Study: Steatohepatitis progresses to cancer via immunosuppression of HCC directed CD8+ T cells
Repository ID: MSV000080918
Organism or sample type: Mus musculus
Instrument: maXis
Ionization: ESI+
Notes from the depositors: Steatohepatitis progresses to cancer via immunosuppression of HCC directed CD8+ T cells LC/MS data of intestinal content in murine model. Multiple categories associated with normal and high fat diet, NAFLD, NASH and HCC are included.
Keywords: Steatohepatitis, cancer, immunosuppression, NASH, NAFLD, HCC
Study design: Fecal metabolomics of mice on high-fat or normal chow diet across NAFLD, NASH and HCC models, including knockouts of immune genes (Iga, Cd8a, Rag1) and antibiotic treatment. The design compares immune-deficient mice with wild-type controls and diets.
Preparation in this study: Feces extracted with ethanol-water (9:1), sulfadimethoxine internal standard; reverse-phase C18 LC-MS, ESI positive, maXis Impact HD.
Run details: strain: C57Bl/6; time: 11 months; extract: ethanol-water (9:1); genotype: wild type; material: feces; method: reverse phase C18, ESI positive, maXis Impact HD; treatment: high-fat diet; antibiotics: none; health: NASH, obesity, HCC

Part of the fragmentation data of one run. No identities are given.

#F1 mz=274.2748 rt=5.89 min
- 99.9856 (73)
- 115.0752 (67)
- 135.0652 (52)
- 154.0182 (84)
- 154.9962 (58)
- 173.0940 (64)
- 185.1030 (82)
- 211.0416 (76)
- 211.9833 (64)
- 223.9668 (149)
- 230.9881 (131)
- 231.2497 (47)
- 232.1124 (82)
- 251.0570 (61)
- 252.0544 (73)
- 252.1233 (61)
- 259.1434 (67)
- 272.2614 (93)
- 274.2723 (999)

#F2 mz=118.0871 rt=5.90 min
- 104.0206 (123)
- 113.0256 (55)
- 118.0874 (999)

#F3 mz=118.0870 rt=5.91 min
- 96.5135 (104)
- 118.0870 (999)

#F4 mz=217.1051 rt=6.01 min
- 98.9818 (88)
- 135.9237 (50)
- 154.0378 (62)
- 157.0655 (97)
- 163.0832 (65)
- 174.9880 (103)
- 175.9540 (77)
- 177.0069 (88)
- 181.1538 (56)
- 192.9943 (85)
- 194.0610 (118)
- 202.1479 (103)
- 207.0900 (94)
- 215.1148 (97)
- 217.1049 (999)

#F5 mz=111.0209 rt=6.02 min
- 78.0007 (128)
- 79.0197 (83)
- 87.0050 (999)
- 90.0081 (83)
- 96.0098 (251)
- 97.0083 (97)
- 98.0178 (114)
- 99.0142 (434)
- 100.0148 (351)
- 100.9242 (49)
- 106.0179 (74)
- 108.0219 (63)
- 108.0806 (31)
- 109.0139 (83)
- 111.0211 (80)

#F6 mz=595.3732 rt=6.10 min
- 146.0620 (167)
- 159.0907 (114)
- 161.0766 (132)
- 161.1345 (140)
- 183.1148 (148)
- 188.0705 (936)
- 189.0728 (167)
- 205.0991 (421)
- 206.1017 (127)
- 255.1764 (199)
- 256.9786 (127)
- 295.2416 (164)
- 319.2416 (170)
- 337.2506 (750)
- 338.2529 (167)
- 541.3389 (943)
- 542.3541 (257)
- 559.3478 (774)
- 560.3585 (511)
- 577.3627 (999)
- 578.3671 (249)
- 595.3801 (959)

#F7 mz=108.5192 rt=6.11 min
- 77.0012 (225)
- 78.0003 (666)
- 86.0089 (511)
- 87.0055 (999)
- 94.0127 (217)
- 96.0119 (589)
- 96.0324 (318)
- 98.0134 (232)
- 98.9490 (248)

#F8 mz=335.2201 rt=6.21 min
- 79.0548 (60)
- 84.9604 (88)
- 137.0070 (67)
- 170.8539 (88)
- 232.2014 (88)
- 248.0308 (67)
- 250.1216 (88)
- 254.7539 (63)
- 268.0561 (169)
- 278.0092 (116)
- 289.0992 (120)
- 289.1710 (84)
- 297.0741 (70)
- 301.1113 (67)
- 308.9183 (56)
- 320.9448 (84)
- 332.3062 (113)
- 333.1274 (113)
- 333.2103 (172)
- 333.2695 (84)
- 333.6580 (49)
- 335.2187 (999)

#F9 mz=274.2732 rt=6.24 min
- 79.0057 (151)
- 81.0718 (204)
- 83.0866 (189)
- 121.0476 (136)
- 159.0398 (106)
- 190.0175 (182)
- 215.1121 (98)
- 225.2227 (159)
- 229.9960 (121)
- 231.1295 (151)
- 237.0330 (182)
- 238.0548 (182)
- 239.9476 (151)
- 240.8686 (121)
- 243.0500 (242)
- 256.1862 (182)
- 256.2403 (484)
- 256.2668 (999)
- 257.2668 (310)
- 258.9471 (242)
- 271.1233 (136)
- 271.1591 (182)

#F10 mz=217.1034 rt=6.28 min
- 130.9946 (101)
- 140.9924 (120)
- 149.0139 (120)
- 149.0439 (138)
- 151.9399 (106)
- 153.9394 (97)
- 169.9490 (129)
- 174.9516 (55)
- 174.9783 (143)
- 176.9471 (78)
- 176.9779 (147)
- 177.0103 (124)
- 193.1264 (129)
- 194.1399 (147)
- 194.9527 (120)
- 196.0223 (92)
- 197.1220 (97)
- 202.1480 (221)
- 212.1564 (129)
- 213.0063 (87)
- 217.1020 (999)

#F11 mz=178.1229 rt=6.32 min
- 134.0618 (65)
- 136.8853 (99)
- 142.0539 (79)
- 146.0615 (110)
- 159.0097 (99)
- 162.9834 (89)
- 166.0117 (99)
- 178.1215 (999)

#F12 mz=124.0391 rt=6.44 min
- 106.0302 (61)
- 113.9574 (119)
- 124.0424 (999)

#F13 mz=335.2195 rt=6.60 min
- 121.1052 (130)
- 130.8939 (106)
- 141.0412 (103)
- 147.0787 (96)
- 245.0427 (89)
- 245.9245 (72)
- 249.1122 (79)
- 253.1707 (65)
- 268.1505 (175)
- 270.8738 (86)
- 276.9219 (68)
- 277.1075 (72)
- 300.9549 (123)
- 301.2573 (106)
- 308.9832 (130)
- 311.1888 (103)
- 317.2023 (65)
- 317.2374 (75)
- 323.6613 (75)
- 333.0365 (86)
- 333.2088 (65)
- 335.2223 (999)

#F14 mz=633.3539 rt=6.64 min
- 85.0297 (81)
- 117.0700 (78)
- 177.0324 (64)
- 198.0926 (69)
- 238.0470 (66)
- 285.2557 (91)
- 295.1927 (73)
- 318.3008 (113)
- 378.9630 (100)
- 381.0431 (71)
- 388.2450 (78)
- 398.1211 (93)
- 446.1136 (76)
- 464.2345 (73)
- 486.1349 (69)
- 494.7291 (69)
- 502.2154 (103)
- 522.6199 (81)
- 557.2463 (95)
- 586.7141 (110)
- 600.7219 (71)
- 633.3500 (999)

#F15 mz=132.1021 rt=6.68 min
- 86.0979 (292)
- 86.9734 (87)
- 107.0139 (146)
- 109.0152 (87)
- 111.0201 (91)
- 112.0224 (106)
- 113.9665 (80)
- 132.1045 (999)

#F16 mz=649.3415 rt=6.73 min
- 90.9786 (31)
- 159.0786 (25)
- 190.9933 (23)
- 273.1653 (23)
- 301.0412 (35)
- 329.1672 (24)
- 335.2309 (27)
- 343.1344 (23)
- 348.1148 (24)
- 370.1234 (32)
- 373.3839 (25)
- 437.1056 (23)
- 451.4289 (37)
- 476.0026 (23)
- 503.8930 (29)
- 527.9955 (30)
- 539.7759 (29)
- 543.2034 (26)
- 642.4984 (28)
- 646.8423 (26)
- 647.3687 (42)
- 649.3394 (999)

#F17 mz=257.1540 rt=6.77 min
- 79.0553 (112)
- 107.0841 (100)
- 121.1031 (254)
- 135.1187 (120)
- 149.1326 (138)
- 157.0709 (151)
- 160.0307 (104)
- 163.1437 (132)
- 171.0859 (175)
- 185.1104 (106)
- 193.0988 (114)
- 198.1090 (136)
- 207.1207 (183)
- 216.1306 (195)
- 225.1335 (757)
- 226.1299 (269)
- 234.1398 (999)
- 237.1453 (350)
- 239.1477 (169)
- 243.1433 (244)
- 246.1485 (980)
- 257.1512 (116)

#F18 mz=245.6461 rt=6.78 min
- 93.0634 (209)
- 97.9943 (287)
- 107.0835 (261)
- 117.0715 (209)
- 124.0882 (304)
- 134.9660 (235)
- 138.9667 (226)
- 142.0210 (348)
- 156.8914 (209)
- 157.0122 (426)
- 170.0528 (243)
- 170.0780 (261)
- 171.1164 (243)
- 188.0228 (278)
- 210.1572 (209)
- 216.1300 (217)
- 224.1115 (235)
- 225.1329 (999)
- 228.1328 (261)
- 234.1325 (243)
- 241.0918 (209)
- 241.9361 (209)

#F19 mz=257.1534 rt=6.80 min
- 139.0572 (154)
- 159.0769 (163)
- 163.0489 (198)
- 169.0620 (163)
- 170.0763 (163)
- 177.0879 (189)
- 188.0401 (167)
- 199.0661 (238)
- 207.1214 (198)
- 216.1296 (361)
- 217.0714 (242)
- 220.0997 (154)
- 224.1259 (224)
- 225.1356 (392)
- 233.1305 (823)
- 234.1337 (999)
- 237.1415 (269)
- 242.1321 (154)
- 243.0166 (216)
- 245.1401 (246)
- 246.1460 (959)
- 255.1501 (497)

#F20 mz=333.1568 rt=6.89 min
- 97.0311 (56)
- 110.0698 (39)
- 131.0000 (137)
- 135.0064 (38)
- 138.9733 (37)
- 141.0685 (52)
- 158.9990 (37)
- 205.9422 (38)
- 228.0558 (37)
- 229.0878 (34)
- 240.0953 (52)
- 277.8733 (51)
- 282.1351 (35)
- 285.1732 (56)
- 290.8943 (37)
- 303.1038 (41)
- 307.1839 (33)
- 311.0551 (38)
- 324.9939 (62)
- 326.8124 (39)
- 331.3031 (50)
- 333.1567 (999)

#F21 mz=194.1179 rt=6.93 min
- 116.9981 (53)
- 125.9653 (65)
- 131.0006 (62)
- 135.0447 (369)
- 136.0558 (84)
- 152.9386 (112)
- 152.9687 (81)
- 163.1146 (87)
- 166.9772 (53)
- 194.1166 (999)

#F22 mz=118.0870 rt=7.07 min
- 75.0578 (59)
- 85.9487 (73)
- 89.9418 (83)
- 110.9485 (86)
- 118.0882 (999)

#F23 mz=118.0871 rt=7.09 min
- 100.0745 (114)
- 118.0880 (999)

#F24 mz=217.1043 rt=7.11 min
- 100.9956 (165)
- 107.9510 (70)
- 115.9629 (73)
- 125.0227 (81)
- 133.9296 (136)
- 136.9316 (62)
- 140.9650 (77)
- 151.9410 (66)
- 158.0133 (88)
- 159.0832 (40)
- 161.0934 (140)
- 174.8924 (59)
- 177.0100 (73)
- 177.0901 (62)
- 193.1433 (169)
- 193.9839 (73)
- 195.0012 (62)
- 210.0105 (70)
- 213.0257 (73)
- 217.1051 (999)

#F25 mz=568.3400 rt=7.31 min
- 81.0746 (64)
- 104.1083 (407)
- 150.1382 (64)
- 162.1151 (168)
- 167.0153 (62)
- 184.0739 (635)
- 205.1667 (57)
- 238.1181 (72)
- 242.8447 (74)
- 311.1876 (66)
- 337.7036 (58)
- 344.3280 (62)
- 429.1081 (70)
- 452.0854 (55)
- 471.0283 (87)
- 507.2499 (134)
- 508.2794 (64)
- 520.2186 (55)
- 539.4982 (62)
- 540.0197 (98)
- 566.3212 (409)
- 568.3370 (999)

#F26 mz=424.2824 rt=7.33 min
- 84.0808 (91)
- 110.0709 (87)
- 111.9385 (143)
- 121.0987 (87)
- 225.0892 (94)
- 252.2722 (122)
- 258.8366 (91)
- 276.1374 (129)
- 278.9740 (108)
- 286.8685 (94)
- 295.1937 (91)
- 298.1285 (115)
- 313.1024 (129)
- 387.2110 (94)
- 395.0335 (115)
- 401.4467 (136)
- 409.2271 (108)
- 411.9863 (108)
- 414.1918 (87)
- 422.2262 (105)
- 422.3299 (94)
- 424.2804 (999)

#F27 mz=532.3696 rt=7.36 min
- 81.0711 (58)
- 132.1062 (23)
- 135.1139 (25)
- 137.1304 (36)
- 201.0692 (176)
- 202.0694 (52)
- 210.1152 (26)
- 218.9812 (25)
- 243.0952 (35)
- 244.0618 (29)
- 258.0957 (46)
- 260.1147 (43)
- 261.1411 (33)
- 271.1042 (29)
- 293.0014 (27)
- 331.0161 (23)
- 443.9194 (27)
- 462.1001 (25)
- 496.8411 (40)
- 499.3913 (33)
- 529.2395 (28)
- 532.3689 (999)

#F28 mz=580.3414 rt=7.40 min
- 81.0709 (244)
- 104.1072 (116)
- 123.1106 (159)
- 137.1376 (147)
- 163.1438 (101)
- 169.2009 (98)
- 179.0481 (709)
- 181.0445 (159)
- 198.9676 (128)
- 247.1042 (101)
- 308.0887 (516)
- 309.0950 (107)
- 326.1405 (101)
- 332.2317 (98)
- 356.3204 (95)
- 373.8274 (107)
- 426.9511 (116)
- 512.7227 (95)
- 518.2836 (119)
- 558.5065 (113)
- 562.3533 (104)
- 580.3477 (999)

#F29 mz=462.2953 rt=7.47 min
- 111.1165 (112)
- 217.2029 (128)
- 249.2595 (128)
- 252.9363 (208)
- 308.0307 (180)
- 369.8448 (156)
- 380.2096 (132)
- 381.1531 (132)
- 388.0503 (124)
- 399.0381 (124)
- 413.1021 (124)
- 414.7886 (144)
- 422.1483 (124)
- 431.3729 (128)
- 439.3174 (148)
- 441.2589 (128)
- 444.3024 (160)
- 445.2899 (116)
- 456.1126 (172)
- 459.2311 (124)
- 460.3795 (168)
- 462.2950 (999)

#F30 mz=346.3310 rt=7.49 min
- 88.0802 (193)
- 148.9734 (81)
- 199.0515 (88)
- 213.8271 (125)
- 216.0301 (112)
- 242.1248 (102)
- 252.2709 (112)
- 255.1623 (81)
- 261.9623 (88)
- 265.1918 (108)
- 274.1129 (115)
- 282.2782 (207)
- 292.2970 (156)
- 294.0734 (112)
- 295.6890 (95)
- 300.2920 (186)
- 301.2937 (173)
- 310.3150 (169)
- 313.2047 (85)
- 328.3217 (142)
- 344.3167 (515)
- 346.3297 (999)

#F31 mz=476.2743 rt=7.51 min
- 120.9688 (31)
- 136.9323 (37)
- 154.9423 (28)
- 195.0061 (46)
- 210.9678 (27)
- 246.9891 (26)
- 313.2718 (142)
- 349.1669 (24)
- 353.2576 (33)
- 383.1828 (26)
- 403.3503 (25)
- 412.2328 (26)
- 415.2244 (98)
- 416.2196 (35)
- 433.2327 (470)
- 434.2312 (90)
- 443.2431 (25)
- 473.2639 (33)
- 473.3055 (25)
- 473.7861 (26)
- 474.2606 (22)
- 476.2732 (999)

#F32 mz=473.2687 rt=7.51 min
- 83.0877 (56)
- 85.0686 (50)
- 121.0991 (58)
- 125.0582 (58)
- 168.8487 (52)
- 178.0867 (52)
- 201.0336 (60)
- 205.1179 (65)
- 210.9658 (84)
- 252.9124 (75)
- 313.2731 (204)
- 335.2495 (62)
- 353.2665 (92)
- 409.1927 (73)
- 413.8467 (60)
- 416.2250 (60)
- 433.2301 (999)
- 434.2450 (118)
- 451.2863 (65)
- 451.7453 (52)
- 471.1778 (75)
- 473.2728 (86)

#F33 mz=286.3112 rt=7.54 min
- 98.0030 (49)
- 104.1159 (70)
- 135.9506 (67)
- 136.9296 (101)
- 149.0117 (58)
- 174.9656 (81)
- 180.9551 (43)
- 184.0749 (278)
- 198.9714 (64)
- 230.8770 (52)
- 233.8986 (70)
- 240.0965 (50)
- 261.8916 (66)
- 268.1417 (44)
- 268.2996 (999)
- 269.3009 (301)
- 271.0538 (43)
- 276.8517 (44)
- 276.8822 (63)
- 277.0858 (89)
- 277.1534 (162)
- 286.3079 (909)

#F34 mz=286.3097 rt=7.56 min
- 97.1022 (48)
- 98.1053 (63)
- 104.1111 (193)
- 112.9903 (41)
- 136.9319 (113)
- 137.0320 (53)
- 139.0324 (48)
- 162.9449 (77)
- 184.0725 (128)
- 222.0242 (55)
- 228.9789 (97)
- 240.0310 (80)
- 240.0972 (77)
- 246.9205 (58)
- 251.9091 (53)
- 255.2160 (51)
- 267.8782 (41)
- 268.1449 (51)
- 268.2993 (999)
- 269.3060 (196)
- 277.1546 (429)
- 286.3090 (878)

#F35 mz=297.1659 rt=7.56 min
- 85.1013 (254)
- 149.0185 (238)
- 165.1402 (176)
- 184.0735 (513)
- 197.9368 (181)
- 206.9242 (207)
- 214.9394 (186)
- 228.9670 (181)
- 239.2379 (999)
- 240.0587 (181)
- 240.0982 (450)
- 241.0992 (492)
- 252.9552 (497)
- 256.0011 (979)
- 258.0247 (248)
- 259.0077 (191)
- 268.1531 (181)
- 277.1550 (212)
- 285.0165 (181)
- 293.1478 (248)
- 294.1457 (186)
- 295.1512 (238)

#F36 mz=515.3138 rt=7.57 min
- 86.0966 (57)
- 104.0798 (25)
- 104.1081 (504)
- 105.1106 (46)
- 136.9327 (23)
- 146.9809 (76)
- 162.9497 (62)
- 184.0709 (51)
- 203.0521 (25)
- 212.0527 (25)
- 313.2755 (178)
- 314.2786 (42)
- 334.9596 (23)
- 409.1927 (31)
- 449.2002 (33)
- 459.2481 (590)
- 460.2522 (147)
- 478.3295 (61)
- 479.3391 (23)
- 486.2858 (35)
- 513.3070 (28)
- 515.3149 (999)

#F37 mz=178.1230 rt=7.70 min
- 116.9274 (55)
- 118.9658 (65)
- 119.0509 (280)
- 119.1234 (117)
- 120.0350 (34)
- 127.9422 (114)
- 132.9594 (71)
- 137.1138 (49)
- 153.9390 (209)
- 163.0829 (80)
- 178.1213 (999)

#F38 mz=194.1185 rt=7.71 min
- 115.9633 (74)
- 121.9392 (101)
- 133.0837 (66)
- 135.0414 (257)
- 150.9882 (70)
- 152.9335 (82)
- 152.9707 (62)
- 164.9849 (101)
- 172.9770 (113)
- 176.0838 (109)
- 194.1147 (999)

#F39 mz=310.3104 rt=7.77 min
- 118.9254 (112)
- 157.0138 (84)
- 166.9477 (100)
- 174.0293 (115)
- 184.0725 (265)
- 213.9167 (84)
- 225.9923 (103)
- 233.1319 (94)
- 245.1405 (94)
- 254.0308 (97)
- 256.1241 (106)
- 263.2427 (97)
- 269.1312 (103)
- 277.1324 (115)
- 279.9603 (94)
- 280.2951 (109)
- 288.0748 (109)
- 288.1318 (140)
- 289.6832 (137)
- 294.2403 (103)
- 300.3669 (91)
- 310.3092 (999)

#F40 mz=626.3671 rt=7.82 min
- 127.0384 (245)
- 184.0347 (162)
- 286.0661 (961)
- 287.0760 (95)
- 292.2997 (290)
- 310.3088 (137)
- 319.1930 (92)
- 337.2286 (102)
- 353.1710 (143)
- 353.1978 (105)
- 365.2345 (115)
- 390.2750 (124)
- 396.6736 (92)
- 443.0934 (99)
- 467.0264 (105)
- 480.3562 (159)
- 518.8186 (105)
- 534.3204 (315)
- 535.3262 (105)
- 582.1749 (108)
- 622.9810 (92)
- 626.3624 (999)

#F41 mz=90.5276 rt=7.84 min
- 87.0070 (999)
- 88.0020 (110)

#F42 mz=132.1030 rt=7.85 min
- 86.0620 (36)
- 86.0981 (999)
- 87.1034 (118)
- 90.9300 (82)
- 104.0100 (118)
- 109.0218 (70)
- 111.0216 (64)
- 115.9683 (73)
- 120.0211 (103)
- 121.0221 (79)
- 132.1008 (377)

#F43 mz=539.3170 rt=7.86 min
- 102.0545 (51)
- 110.1035 (45)
- 127.0379 (45)
- 156.9698 (54)
- 171.1240 (53)
- 211.2039 (51)
- 287.2401 (110)
- 325.8224 (59)
- 342.3590 (47)
- 355.2118 (50)
- 360.1240 (64)
- 379.2870 (78)
- 387.3053 (71)
- 395.4824 (99)
- 432.9418 (47)
- 432.9821 (47)
- 498.5021 (70)
- 499.0014 (76)
- 509.9992 (50)
- 523.3201 (59)
- 537.3387 (999)
- 539.3196 (965)

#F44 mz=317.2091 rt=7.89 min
- 82.9475 (571)
- 101.0623 (771)
- 105.0329 (571)
- 139.9930 (999)
- 143.1058 (771)
- 159.9808 (571)
- 176.9533 (742)
- 189.0437 (742)
- 189.9610 (742)
- 206.9963 (828)
- 258.0234 (656)
- 258.9430 (514)
- 274.9212 (913)
- 276.9326 (856)
- 278.0499 (799)
- 279.9223 (600)
- 281.0787 (714)
- 281.2783 (514)
- 285.9481 (714)
- 288.9734 (514)
- 292.0127 (485)
- 296.1644 (913)

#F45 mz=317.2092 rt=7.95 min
- 107.0848 (34)
- 151.1128 (39)
- 155.0886 (59)
- 171.1319 (34)
- 174.0849 (29)
- 183.9960 (25)
- 238.0849 (57)
- 245.1518 (34)
- 254.2914 (27)
- 258.9267 (42)
- 270.2757 (51)
- 272.9520 (37)
- 274.9160 (46)
- 275.1170 (51)
- 276.9276 (76)
- 286.9186 (34)
- 292.8744 (37)
- 295.9185 (34)
- 309.6737 (37)
- 311.9954 (40)
- 315.2315 (40)
- 317.2077 (999)

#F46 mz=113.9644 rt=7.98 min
- 90.0022 (306)
- 90.9530 (378)
- 100.9451 (242)
- 111.0083 (58)
- 113.9654 (999)

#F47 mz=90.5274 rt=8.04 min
- 79.0024 (128)
- 79.0194 (105)
- 87.0047 (999)
- 88.0041 (112)
- 88.0231 (205)
- 89.0046 (240)

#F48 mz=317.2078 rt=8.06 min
- 93.0559 (79)
- 104.1080 (109)
- 132.9609 (109)
- 153.0664 (97)
- 153.1276 (86)
- 159.0551 (116)
- 184.8863 (142)
- 209.0771 (79)
- 213.1674 (86)
- 223.1547 (94)
- 233.8504 (109)
- 238.0228 (82)
- 241.8976 (101)
- 253.9908 (79)
- 268.8871 (86)
- 269.8709 (79)
- 278.0978 (131)
- 291.8899 (90)
- 293.8377 (90)
- 296.1374 (94)
- 303.1769 (120)
- 317.2076 (999)

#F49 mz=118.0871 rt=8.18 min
- 78.7307 (38)
- 96.5174 (44)
- 106.5209 (110)
- 118.0875 (999)

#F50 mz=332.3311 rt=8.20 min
- 83.0884 (26)
- 91.0557 (115)
- 92.0576 (21)
- 96.0867 (28)
- 113.0929 (23)
- 118.9208 (21)
- 154.9426 (21)
- 170.9096 (22)
- 192.1426 (30)
- 192.9732 (24)
- 221.2267 (48)
- 239.2350 (102)
- 240.2701 (356)
- 242.2800 (26)
- 258.2614 (22)
- 279.1508 (26)
- 308.8722 (32)
- 313.0828 (24)
- 313.2707 (148)
- 314.8038 (24)
- 316.2266 (35)
- 332.3284 (999)

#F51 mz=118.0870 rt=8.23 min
- 76.9334 (64)
- 104.0373 (117)
- 111.9821 (64)
- 118.0860 (999)

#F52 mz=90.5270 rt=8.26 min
- 77.9993 (236)
- 78.9997 (78)
- 79.0193 (150)
- 83.0116 (66)
- 87.0053 (999)
- 88.0056 (141)
- 88.0257 (344)

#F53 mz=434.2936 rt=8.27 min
- 85.1017 (143)
- 120.9956 (134)
- 133.0317 (162)
- 150.0587 (250)
- 178.0551 (578)
- 179.0360 (999)
- 196.0651 (587)
- 197.0602 (157)
- 198.9942 (148)
- 221.0555 (139)
- 221.2221 (116)
- 224.1801 (148)
- 264.2531 (134)
- 267.1584 (236)
- 323.3087 (130)
- 326.2747 (157)
- 340.2205 (120)
- 358.2323 (495)
- 359.2386 (421)
- 371.1687 (250)
- 377.4667 (222)
- 422.0132 (148)

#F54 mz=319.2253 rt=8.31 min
- 109.1041 (110)
- 115.0362 (81)
- 121.1051 (99)
- 131.9723 (73)
- 153.9367 (88)
- 184.8876 (59)
- 191.8794 (88)
- 195.9858 (132)
- 196.9305 (88)
- 202.8994 (103)
- 222.9456 (81)
- 228.9792 (51)
- 249.1139 (73)
- 251.9116 (66)
- 262.2036 (158)
- 270.8079 (103)
- 276.9369 (272)
- 290.1530 (88)
- 290.9145 (114)
- 303.2291 (110)
- 313.9253 (103)
- 319.2231 (999)

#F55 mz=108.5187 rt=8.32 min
- 82.9964 (171)
- 87.0048 (999)
- 90.9453 (228)
- 96.0125 (342)
- 97.0086 (400)
- 98.0163 (442)

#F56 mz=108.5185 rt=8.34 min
- 87.0049 (168)
- 87.6692 (49)
- 89.5059 (119)
- 97.5156 (290)
- 98.0140 (108)
- 98.5135 (999)
- 105.0272 (73)
- 108.5171 (126)

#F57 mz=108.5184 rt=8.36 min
- 78.0030 (699)
- 86.0023 (559)
- 90.9505 (480)
- 96.0082 (999)

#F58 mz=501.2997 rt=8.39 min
- 120.9678 (66)
- 136.9334 (64)
- 154.9435 (97)
- 195.0070 (82)
- 210.9523 (60)
- 216.9018 (82)
- 252.9234 (72)
- 308.9385 (117)
- 339.2933 (84)
- 341.3032 (370)
- 381.2976 (71)
- 421.3824 (64)
- 443.2473 (288)
- 461.1582 (58)
- 461.2623 (999)
- 462.2650 (206)
- 470.7690 (105)
- 477.2333 (148)
- 481.2745 (61)
- 495.2369 (113)
- 499.3322 (64)
- 501.3011 (666)

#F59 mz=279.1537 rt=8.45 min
- 79.0560 (272)
- 81.0722 (295)
- 97.1047 (386)
- 104.1098 (420)
- 118.9217 (295)
- 133.1015 (284)
- 136.0486 (261)
- 149.0255 (261)
- 154.9388 (284)
- 163.0703 (250)
- 172.9505 (272)
- 177.0079 (545)
- 180.9591 (375)
- 184.0751 (999)
- 190.0205 (352)
- 192.9586 (545)
- 203.0725 (329)
- 216.9796 (431)
- 220.1019 (363)
- 239.8881 (272)
- 240.1011 (272)
- 279.1534 (568)

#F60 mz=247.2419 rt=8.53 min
- 79.0494 (55)
- 93.0731 (55)
- 95.0845 (60)
- 107.0628 (42)
- 107.0875 (65)
- 123.1019 (69)
- 124.0864 (55)
- 124.1180 (83)
- 125.1338 (69)
- 149.1302 (62)
- 150.1341 (37)
- 158.9937 (51)
- 163.1485 (136)
- 191.1830 (69)
- 209.0908 (102)
- 220.2077 (32)
- 230.0212 (58)
- 247.2402 (999)
